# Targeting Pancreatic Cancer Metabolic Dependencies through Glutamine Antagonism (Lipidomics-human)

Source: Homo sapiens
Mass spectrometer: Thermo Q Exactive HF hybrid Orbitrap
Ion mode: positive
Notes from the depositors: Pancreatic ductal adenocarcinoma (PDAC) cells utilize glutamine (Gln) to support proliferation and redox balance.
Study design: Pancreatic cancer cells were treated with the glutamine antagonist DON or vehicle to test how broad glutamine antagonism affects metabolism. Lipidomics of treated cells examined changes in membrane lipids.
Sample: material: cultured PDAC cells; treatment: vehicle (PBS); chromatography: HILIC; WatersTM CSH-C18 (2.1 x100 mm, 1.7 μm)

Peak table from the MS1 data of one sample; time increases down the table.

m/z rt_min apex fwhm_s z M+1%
119.035 5.87 1.2e5 20 - -
121.483 5.87 9.5e4 13 - -
77.774 5.87 7.6e4 9 - -
191.048 5.87 6.8e4 18 - -
77.752 5.87 6.1e4 12 - -
267.064 5.87 5.6e4 11 - -
269.150 5.87 5.1e4 11 - -
121.548 5.87 4.9e4 8 - -
121.460 5.87 4.7e4 8 - -
203.103 5.87 3.8e4 21 - -
137.031 5.87 3.5e4 13 - -
93.022 5.87 3.1e4 17 - -
217.107 5.87 2.6e4 56 - -
485.846 5.87 2.5e4 18 - -
203.091 5.87 2.3e4 22 - -
720.588 5.87 2.2e4 25 - -
133.086 5.87 2.1e4 95 - -
332.185 5.87 2.1e4 18 - -
126.077 5.87 2.0e4 37 - -
150.078 5.87 1.9e4 48 - -
191.111 5.87 1.9e4 49 - -
137.059 5.89 9.9e4 25 - -
121.527 5.89 9.8e4 12 - -
148.043 5.89 6.9e4 21 - -
121.503 5.89 5.5e4 7 - -
486.017 5.89 4.8e4 9 - -
77.739 5.89 4.3e4 5 - -
77.786 5.89 3.7e4 9 - -
327.007 5.89 3.5e4 111 - -
347.242 5.89 3.4e4 21 - -
106.053 5.89 3.2e4 29 - -
284.294 5.89 3.1e4 40 - -
199.169 5.89 2.5e4 44 - -
77.779 5.89 2.5e4 22 - -
257.149 5.89 2.4e4 34 - -
77.763 5.89 2.4e4 16 - -
253.164 5.89 2.3e4 53 - -
248.170 5.89 2.3e4 26 - -
121.438 5.89 2.1e4 18 - -
315.300 5.89 1.9e4 10 - -
226.228 5.91 1.6e5 33 - -
140.030 5.91 6.5e4 18 - -
290.085 5.91 5.8e4 20 - -
207.124 5.91 4.0e4 94 - -
105.954 5.91 3.8e4 213 - -
228.232 5.91 3.4e4 58 - -
160.062 5.91 2.9e4 20 - -
193.159 5.91 2.7e4 18 - -
73.029 5.91 2.5e4 21 - -
293.103 5.91 2.4e4 20 - -
212.164 5.91 2.3e4 48 - -
269.160 5.91 2.2e4 30 - -
182.190 5.91 2.2e4 21 - -
121.515 5.91 2.2e4 14 - -
346.081 5.91 2.1e4 22 - -
305.923 5.91 2.0e4 21 - -
231.120 5.91 1.9e4 75 - -
136.090 5.93 1.1e5 22 - -
81.045 5.93 9.2e4 340 - -
371.081 5.93 7.6e4 18 - -
121.528 5.93 6.3e4 20 - -
77.786 5.93 5.0e4 9 - -
264.144 5.93 4.6e4 28 - -
365.586 5.93 4.4e4 25 2 43
121.549 5.93 4.4e4 20 - -
269.066 5.93 2.8e4 13 - -
267.147 5.93 2.8e4 17 - -
126.055 5.93 2.8e4 25 - -
77.754 5.93 2.8e4 21 - -
100.022 5.93 2.5e4 21 - -
149.082 5.93 2.4e4 16 - -
196.126 5.93 2.1e4 75 - -
77.780 5.93 2.0e4 13 - -
190.050 5.93 1.9e4 32 - -
121.483 5.95 8.7e4 12 - -
165.114 5.95 5.7e4 133 - -
269.025 5.95 4.8e4 17 - -
176.038 5.95 4.4e4 30 - -
172.153 5.95 3.8e4 32 - -
730.165 5.95 3.7e4 20 - -
97.040 5.95 3.3e4 18 - -
313.175 5.95 2.9e4 178 - -
162.076 5.95 2.8e4 18 - -
268.031 5.95 2.8e4 14 - -
121.521 5.95 2.6e4 20 - -
136.950 5.95 2.6e4 65 - -
244.191 5.95 2.5e4 46 - -
121.538 5.95 1.9e4 16 - -
121.477 5.95 1.9e4 12 - -
268.037 5.95 1.9e4 17 - -
220.058 5.97 7.6e4 13 - -
77.775 5.97 7.4e4 12 - -
77.741 5.97 4.8e4 14 - -
77.753 5.97 4.4e4 20 - -
121.507 5.97 3.4e4 8 - -
133.999 5.97 2.9e4 18 - -
280.133 5.97 2.7e4 29 - -
138.005 5.97 2.3e4 18 - -
229.199 5.97 1.9e4 41 - -
121.528 6.00 7.7e4 10 - -
96.958 6.00 6.1e4 76 - -
121.550 6.00 4.0e4 6 - -
268.238 6.00 3.3e4 14 - -
305.124 6.00 3.3e4 21 - -
203.956 6.00 2.9e4 61 - -
172.097 6.00 2.7e4 55 - -
291.068 6.00 2.6e4 52 - -
203.111 6.00 2.5e4 18 - -
280.263 6.00 2.4e4 21 - -
77.729 6.00 2.4e4 30 - -
209.138 6.00 2.3e4 45 - -
246.134 6.00 2.2e4 40 - -
485.851 6.00 2.1e4 33 - -
382.315 6.00 2.1e4 54 - -
486.206 6.00 2.0e4 9 - -
220.176 6.02 8.5e4 16 - -
212.151 6.02 7.7e4 20 - -
77.752 6.02 7.5e4 13 - -
90.055 6.02 6.7e4 17 - -
137.984 6.02 5.4e4 70 - -
124.041 6.02 5.3e4 18 - -
217.104 6.02 3.1e4 17 - -
257.112 6.02 2.7e4 21 - -
198.124 6.02 2.5e4 43 - -
106.087 6.02 2.3e4 41 - -
138.063 6.02 2.0e4 17 - -
77.787 6.04 2.8e4 9 - -
162.929 6.06 5.8e4 70 - -
166.065 6.06 3.2e4 87 - -
122.097 6.06 2.3e4 49 - -
258.109 6.06 2.1e4 21 - -
212.033 6.06 2.1e4 43 - -
139.050 6.06 2.0e4 33 - -
204.011 6.06 1.9e4 16 - -
184.097 6.08 1.3e5 21 - -
132.102 6.08 7.7e4 34 - -
121.504 6.08 3.9e4 11 - -
324.091 6.08 2.9e4 17 - -
258.073 6.08 2.4e4 24 - -
246.114 6.08 2.4e4 24 - -
264.082 6.08 2.1e4 21 - -
268.180 6.10 7.9e4 13 - -
212.040 6.10 7.5e4 16 - -
113.108 6.10 7.2e4 105 - -
99.056 6.10 5.8e4 53 - -
121.484 6.10 5.0e4 8 - -
228.207 6.10 2.4e4 74 - -
98.024 6.10 2.3e4 28 - -
188.103 6.10 2.0e4 22 - -
182.056 6.13 5.6e4 18 - -
77.776 6.13 3.1e4 28 - -
77.742 6.13 2.5e4 16 - -
121.531 6.13 2.3e4 28 - -
302.917 6.15 6.5e4 109 - -
97.029 6.15 2.0e4 23 - -
114.055 6.17 1.8e5 34 - -
214.068 6.17 7.7e4 23 - -
220.178 6.17 7.1e4 11 - -
212.152 6.17 5.7e4 11 - -
276.126 6.17 4.1e4 28 - -
214.155 6.17 3.3e4 20 - -
148.133 6.17 2.2e4 18 - -
261.131 6.17 2.0e4 15 - -
145.014 6.19 3.3e4 11 - -
178.053 6.22 2.1e4 31 - -
204.123 6.22 2.0e4 36 - -
120.102 6.28 2.7e4 11 - -
73.077 6.33 1.5e5 6 - -
112.087 6.33 1.1e5 6 - -
168.069 6.33 9.6e4 24 - -
101.071 6.33 8.8e4 6 - -
146.165 6.33 8.3e4 76 - -
87.056 6.33 7.9e4 18 - -
74.061 6.33 6.8e4 14 - -
124.041 6.33 5.3e4 20 - -
84.056 6.33 5.2e4 6 - -
140.082 6.33 4.0e4 6 - -
170.081 6.33 3.0e4 16 - -
128.082 6.33 2.5e4 20 - -
136.087 6.33 2.1e4 7 - -
137.046 6.38 8.4e4 15 - -
152.057 6.38 2.3e4 21 - -
116.002 6.42 1.9e4 44 - -
250.128 6.45 2.6e4 23 - -
197.008 6.45 2.2e4 66 - -
370.153 6.47 7.0e4 24 1 15
146.118 6.49 3.1e4 32 - -
100.113 6.52 4.4e4 59 - -
85.029 6.52 2.8e4 20 - -
218.080 6.52 2.4e4 23 - -
156.066 6.54 1.6e5 18 - -
100.040 6.54 3.1e4 23 - -
218.082 6.54 2.1e4 11 - -
187.144 6.56 3.0e4 16 - -
141.051 6.59 6.8e4 36 - -
139.123 6.64 4.0e4 29 - -
144.951 6.64 3.6e4 50 - -
300.120 6.66 5.7e4 25 - -
121.526 6.66 4.7e4 11 - -
155.982 6.66 2.0e4 56 - -
120.104 6.68 9.9e4 5 - -
289.040 6.68 2.9e4 15 - -
258.170 6.71 6.6e4 17 - -
121.481 6.71 5.8e4 8 - -
121.504 6.71 4.4e4 10 - -
216.142 6.71 2.9e4 24 - -
77.750 6.73 4.8e4 15 - -
77.774 6.73 4.3e4 12 - -
478.146 6.73 3.0e4 12 - -
171.959 6.73 2.7e4 72 - -
245.076 6.73 2.2e4 21 - -
148.039 6.75 1.7e5 17 - -
267.058 6.75 7.7e4 15 - -
170.092 6.75 5.7e4 36 - -
126.066 6.75 4.7e4 86 - -
242.158 6.75 3.8e4 14 - -
214.180 6.75 3.2e4 34 - -
252.049 6.75 2.9e4 25 - -
298.114 6.75 2.4e4 15 - -
269.074 6.75 2.3e4 27 - -
365.206 6.75 2.2e4 17 - -
130.967 6.75 2.2e4 31 - -
194.085 6.77 1.6e5 132 - -
144.066 6.77 1.5e5 24 - -
115.087 6.77 1.3e5 14 - -
120.066 6.77 1.0e5 9 - -
330.059 6.77 1.0e5 12 - -
77.774 6.77 7.6e4 9 - -
77.785 6.77 6.8e4 6 - -
77.751 6.77 5.2e4 14 - -
121.459 6.77 4.6e4 11 - -
445.164 6.77 3.7e4 25 - -
77.729 6.77 3.2e4 21 - -
285.052 6.77 3.0e4 26 - -
158.081 6.77 3.0e4 27 - -
105.066 6.77 2.8e4 15 - -
212.212 6.77 2.0e4 17 - -
336.325 6.77 1.9e4 18 - -
121.526 6.80 9.1e4 10 - -
188.032 6.80 5.0e4 16 - -
190.050 6.80 4.9e4 14 - -
121.547 6.80 4.4e4 11 - -
761.587 6.80 3.8e4 25 - -
121.516 6.80 3.7e4 13 - -
121.536 6.80 2.9e4 16 - -
364.268 6.80 2.5e4 6 - -
163.988 6.80 2.4e4 34 - -
485.841 6.80 2.4e4 11 - -
212.164 6.80 2.4e4 29 - -
123.092 6.80 2.2e4 24 - -
121.482 6.82 1.3e5 6 - -
77.774 6.82 1.3e5 6 - -
77.785 6.82 8.5e4 6 - -
77.751 6.82 8.4e4 8 - -
486.022 6.82 7.9e4 11 - -
77.740 6.82 7.6e4 7 - -
732.552 6.82 6.9e4 24 1 52
119.073 6.82 6.1e4 10 - -
121.438 6.82 3.6e4 7 - -
77.779 6.82 3.5e4 18 - -
121.514 6.82 3.4e4 17 - -
120.393 6.82 3.3e4 16 - -
486.201 6.82 3.1e4 10 - -
120.129 6.82 3.0e4 18 - -
77.796 6.82 2.9e4 14 - -
271.023 6.82 2.8e4 19 - -
331.128 6.82 2.7e4 11 - -
657.234 6.82 2.5e4 25 - -
370.330 6.82 2.2e4 11 - -
77.774 6.85 1.2e5 19 - -
176.157 6.85 1.2e5 16 - -
77.752 6.85 1.2e5 9 - -
121.505 6.85 1.1e5 8 - -
121.528 6.85 9.9e4 19 - -
102.047 6.85 8.4e4 7 - -
175.116 6.85 6.9e4 16 - -
165.579 6.85 5.3e4 16 - -
166.595 6.85 5.3e4 9 - -
119.769 6.85 5.1e4 16 - -
128.108 6.85 5.0e4 8 - -
120.394 6.85 5.0e4 16 - -
77.729 6.85 4.7e4 9 - -
166.128 6.85 3.6e4 7 - -
77.782 6.85 3.5e4 25 - -
121.511 6.85 2.3e4 18 - -
165.078 6.85 2.2e4 17 - -
348.001 6.85 2.1e4 16 - -
175.560 6.85 2.1e4 10 - -
121.483 6.87 1.7e5 12 - -
77.752 6.87 1.6e5 11 - -
77.775 6.87 1.3e5 8 - -
77.741 6.87 9.4e4 5 - -
124.041 6.87 9.1e4 33 - -
77.787 6.87 8.4e4 9 - -
121.462 6.87 8.2e4 9 - -
121.550 6.87 8.2e4 7 - -
167.050 6.87 8.1e4 13 - -
760.584 6.87 7.5e4 24 - -
105.070 6.87 6.8e4 18 - -
142.086 6.87 5.8e4 28 - -
269.026 6.87 5.7e4 21 - -
102.055 6.87 5.5e4 22 - -
786.599 6.87 5.2e4 23 1 53
74.061 6.87 5.1e4 21 - -
276.144 6.87 4.4e4 19 - -
77.764 6.87 4.0e4 12 - -
121.539 6.87 3.6e4 8 - -
77.778 6.87 3.5e4 14 - -
126.092 6.87 3.1e4 11 - -
121.520 6.87 2.9e4 15 - -
121.477 6.87 2.6e4 22 - -
77.777 6.87 2.5e4 23 - -
122.072 6.87 2.4e4 34 - -
77.808 6.87 2.4e4 14 - -
77.755 6.87 2.3e4 19 - -
121.571 6.87 2.3e4 18 - -
77.756 6.87 2.2e4 14 - -
400.243 6.87 2.2e4 40 - -
609.077 6.87 2.0e4 6 - -
213.160 6.87 2.0e4 35 - -
167.084 6.89 1.8e5 14 - -
152.108 6.89 1.7e5 17 - -
121.527 6.89 1.4e5 17 - -
77.039 6.89 1.1e5 16 - -
198.095 6.89 1.0e5 13 - -
93.070 6.89 9.7e4 18 - -
121.461 6.89 8.8e4 11 - -
369.111 6.89 8.4e4 16 1 19
110.078 6.89 7.8e4 16 - -
121.065 6.89 6.4e4 17 - -
148.076 6.89 5.8e4 14 - -
379.139 6.89 5.4e4 11 - -
207.113 6.89 5.2e4 11 - -
167.128 6.89 5.2e4 9 - -
83.059 6.89 4.7e4 12 - -
485.847 6.89 4.5e4 16 - -
121.439 6.89 4.1e4 12 - -
534.190 6.89 3.9e4 11 - -
165.619 6.89 3.9e4 6 - -
544.217 6.89 3.8e4 12 - -
171.138 6.89 3.6e4 50 - -
404.217 6.89 3.5e4 9 - -
244.063 6.89 3.4e4 18 - -
121.508 6.89 3.2e4 15 - -
182.024 6.89 3.2e4 30 - -
77.745 6.89 2.8e4 13 - -
104.062 6.89 2.6e4 17 - -
121.530 6.89 2.4e4 14 - -
77.718 6.89 2.3e4 16 - -
394.160 6.89 2.3e4 8 - -
70.066 6.89 2.2e4 17 - -
121.537 6.89 2.2e4 18 - -
229.082 6.89 2.2e4 17 - -
77.754 6.89 2.1e4 16 - -
113.097 6.89 2.1e4 11 - -
93.485 6.89 2.1e4 17 - -
226.024 6.89 2.0e4 15 - -
110.073 6.89 2.0e4 13 - -
279.053 6.89 2.0e4 14 - -
389.202 6.89 1.9e4 21 - -
296.113 6.89 1.9e4 21 - -
140.079 6.91 1.6e5 13 - -
158.090 6.91 1.5e5 14 - -
121.529 6.91 1.5e5 10 - -
123.955 6.91 1.4e5 153 - -
245.059 6.91 1.4e5 22 - -
77.775 6.91 1.3e5 6 - -
121.506 6.91 1.2e5 9 - -
77.753 6.91 1.1e5 5 - -
193.095 6.91 9.9e4 24 - -
220.077 6.91 9.9e4 21 - -
486.030 6.91 8.7e4 9 - -
178.118 6.91 8.0e4 13 - -
77.741 6.91 7.9e4 11 - -
83.061 6.91 7.5e4 63 - -
199.116 6.91 7.0e4 13 - -
77.781 6.91 4.2e4 6 - -
165.619 6.91 4.0e4 18 - -
166.555 6.91 3.9e4 14 - -
121.517 6.91 3.9e4 8 - -
119.794 6.91 3.7e4 17 - -
397.110 6.91 3.7e4 17 - -
393.077 6.91 2.7e4 13 - -
105.074 6.91 2.6e4 74 - -
121.519 6.91 2.5e4 29 - -
168.065 6.91 2.5e4 40 - -
217.140 6.91 2.4e4 10 - -
518.213 6.91 2.4e4 9 - -
204.087 6.91 2.2e4 11 - -
172.133 6.91 2.2e4 32 - -
746.604 6.91 2.1e4 25 - -
724.839 6.91 2.1e4 6 - -
121.472 6.91 1.9e4 13 - -
77.791 6.91 1.9e4 11 - -
421.137 6.91 1.9e4 12 - -
212.149 6.93 1.3e5 14 - -
114.073 6.93 1.3e5 16 1 16
121.078 6.93 1.3e5 17 1 16
168.069 6.93 8.4e4 34 - -
77.786 6.93 7.4e4 12 - -
